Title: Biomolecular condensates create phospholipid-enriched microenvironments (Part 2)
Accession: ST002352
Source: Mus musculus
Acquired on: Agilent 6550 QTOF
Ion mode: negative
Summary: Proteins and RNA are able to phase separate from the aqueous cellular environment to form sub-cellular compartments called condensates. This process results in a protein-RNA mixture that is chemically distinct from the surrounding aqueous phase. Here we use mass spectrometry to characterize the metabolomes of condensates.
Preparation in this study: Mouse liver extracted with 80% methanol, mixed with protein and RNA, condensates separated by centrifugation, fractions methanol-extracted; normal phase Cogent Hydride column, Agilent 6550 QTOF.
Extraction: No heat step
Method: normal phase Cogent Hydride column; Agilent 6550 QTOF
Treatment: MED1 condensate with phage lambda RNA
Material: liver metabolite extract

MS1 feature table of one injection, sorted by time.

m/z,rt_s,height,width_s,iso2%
297.244,46,2.0e4,9,-
469.008,46,2.0e4,8,-
451.009,46,2.0e4,9,-
434.013,46,1.9e4,8,-
497.014,46,1.9e4,7,-
262.998,46,1.9e4,8,-
519.015,46,1.9e4,8,-
269.212,46,1.9e4,7,-
187.097,46,1.9e4,8,-
581.010,46,1.9e4,7,-
533.016,46,1.9e4,6,-
415.008,46,1.9e4,7,-
541.009,46,1.9e4,8,-
483.013,46,1.9e4,7,-
555.015,46,1.8e4,8,-
390.017,46,1.8e4,6,-
475.014,46,1.8e4,7,-
447.013,46,1.8e4,7,-
515.013,46,1.8e4,6,-
613.021,46,1.8e4,7,-
375.006,46,1.8e4,7,-
463.011,46,1.8e4,5,-
471.012,46,1.8e4,6,-
215.129,46,1.8e4,7,-
501.015,46,1.8e4,6,-
569.017,46,1.7e4,7,-
413.009,46,1.7e4,5,-
551.018,46,1.7e4,8,-
563.017,46,1.7e4,6,-
575.020,46,1.6e4,5,-
525.016,46,1.6e4,7,-
605.018,46,1.6e4,6,-
601.021,46,1.6e4,6,-
521.016,46,1.6e4,5,-
645.023,46,1.6e4,6,-
543.018,46,1.6e4,7,-
683.028,46,1.6e4,6,-
288.009,46,1.6e4,6,-
196.986,46,1.6e4,5,-
637.024,46,1.6e4,7,-
443.012,46,1.6e4,5,-
609.019,46,1.5e4,4,-
611.019,46,1.5e4,6,-
675.027,46,1.5e4,4,-
365.237,46,1.5e4,6,-
99.009,47,4.5e4,14,-
273.073,47,4.5e4,13,-
326.991,47,4.5e4,68,-
208.935,47,3.6e4,10,-
187.072,47,3.6e4,12,-
270.990,47,3.2e4,13,-
376.992,47,3.2e4,15,-
503.008,47,3.1e4,11,76
367.003,47,3.1e4,12,-
146.988,47,3.0e4,15,-
247.094,47,2.9e4,10,-
385.004,47,2.4e4,9,-
403.008,47,2.2e4,10,-
199.134,47,2.2e4,8,-
485.009,47,2.1e4,9,-
419.010,47,2.1e4,10,-
319.002,47,2.0e4,8,-
509.012,47,2.0e4,8,-
397.005,47,2.0e4,8,-
513.016,47,1.9e4,7,-
384.013,47,1.9e4,8,-
229.144,47,1.9e4,5,-
453.007,47,1.9e4,8,-
537.015,47,1.9e4,8,-
383.008,47,1.9e4,8,-
529.014,47,1.8e4,7,-
493.015,47,1.8e4,7,-
527.008,47,1.7e4,5,-
567.014,47,1.7e4,7,-
445.010,47,1.7e4,7,-
479.013,47,1.7e4,7,-
577.019,47,1.7e4,5,-
402.009,47,1.6e4,6,-
597.019,47,1.6e4,6,-
585.015,47,1.6e4,6,-
687.021,47,1.5e4,5,-
342.944,50,4.7e4,6,-
337.204,50,4.5e4,6,-
549.253,50,4.4e4,4,-
549.286,51,4.8e4,4,-
403.195,51,4.2e4,4,-
432.279,51,3.7e4,6,-
377.070,51,2.8e4,5,-
588.259,52,4.5e4,7,-
713.317,52,4.1e4,6,-
689.005,52,3.7e4,14,-
414.970,52,3.5e4,6,-
574.945,52,2.9e4,8,-
196.029,52,2.7e4,6,-
462.965,53,4.8e4,6,-
157.901,53,2.9e4,9,-
506.052,54,4.5e4,9,-
152.988,54,2.1e4,6,-
665.390,55,3.4e4,6,-
609.328,55,2.5e4,5,-
412.117,55,2.3e4,4,-
124.986,57,2.8e4,8,-
983.000,57,2.5e4,14,-
168.001,57,1.7e4,11,-
553.287,57,1.5e4,4,-
728.034,57,1.4e4,8,-
432.222,58,4.1e4,7,-
427.179,58,2.7e4,6,-
197.049,58,1.9e4,9,-
199.007,58,1.8e4,5,-
731.022,58,1.5e4,41,-
211.028,58,1.4e4,8,-
765.027,58,1.3e4,36,-
787.027,58,1.3e4,28,-
738.029,58,1.3e4,6,-
212.981,59,3.7e4,34,-
185.027,59,2.3e4,10,-
549.012,59,2.1e4,77,-
426.992,59,2.1e4,7,-
581.015,59,2.0e4,77,-
146.988,59,2.0e4,45,-
567.009,59,1.9e4,57,-
599.014,59,1.9e4,74,-
613.018,59,1.9e4,63,-
631.017,59,1.9e4,58,-
481.010,59,1.8e4,10,-
619.018,59,1.8e4,72,-
535.001,59,1.8e4,4,-
605.016,59,1.8e4,71,-
452.998,59,1.7e4,4,-
573.012,59,1.7e4,74,-
292.989,59,1.7e4,8,-
679.021,59,1.7e4,41,-
655.018,59,1.7e4,55,-
659.022,59,1.7e4,43,-
727.024,59,1.7e4,55,-
593.018,59,1.6e4,56,-
641.017,59,1.6e4,54,-
577.017,59,1.6e4,66,-
687.020,59,1.6e4,58,-
699.021,59,1.6e4,56,-
615.018,59,1.6e4,55,-
669.022,59,1.6e4,56,-
559.012,59,1.6e4,57,-
683.023,59,1.6e4,56,-
643.019,59,1.5e4,55,-
709.026,59,1.5e4,43,-
691.022,59,1.5e4,42,-
583.017,59,1.5e4,57,-
445.008,59,1.5e4,54,-
705.021,59,1.5e4,55,-
667.020,59,1.5e4,55,-
633.020,59,1.5e4,55,-
475.013,59,1.4e4,68,-
749.023,59,1.4e4,36,-
781.026,59,1.4e4,7,-
424.010,59,1.4e4,9,-
729.025,59,1.4e4,41,-
671.024,59,1.3e4,41,-
753.027,59,1.3e4,43,-
670.029,59,1.3e4,5,-
196.986,59,1.3e4,12,-
797.029,59,1.3e4,39,-
813.029,59,1.3e4,25,-
799.029,59,1.3e4,29,-
548.020,59,1.3e4,13,-
594.020,59,1.3e4,6,-
826.036,59,1.2e4,7,-
268.993,60,3.6e4,33,-
181.843,60,3.5e4,6,-
159.920,60,3.3e4,10,-
467.005,60,3.0e4,9,-
352.994,60,2.9e4,5,-
417.006,60,2.8e4,8,-
434.999,60,2.8e4,7,-
517.006,60,2.6e4,9,-
499.008,60,2.6e4,8,-
441.003,60,2.5e4,78,-
458.998,60,2.5e4,94,-
449.010,60,2.4e4,12,-
163.914,60,2.4e4,8,-
491.004,60,2.3e4,71,-
531.013,60,2.3e4,74,-
399.009,60,2.2e4,81,-
473.009,60,2.2e4,50,-
402.998,60,2.1e4,6,-
523.009,60,2.1e4,79,-
505.012,60,2.0e4,89,-
555.013,60,2.0e4,41,-
485.001,60,2.0e4,5,-
479.011,60,1.9e4,68,-
304.997,60,1.8e4,6,-
545.015,60,1.8e4,58,-
591.013,60,1.8e4,56,-
587.016,60,1.8e4,72,-
369.003,60,1.8e4,5,-
537.014,60,1.8e4,77,-
637.019,60,1.8e4,59,-
595.019,60,1.8e4,59,-
541.008,60,1.8e4,72,-
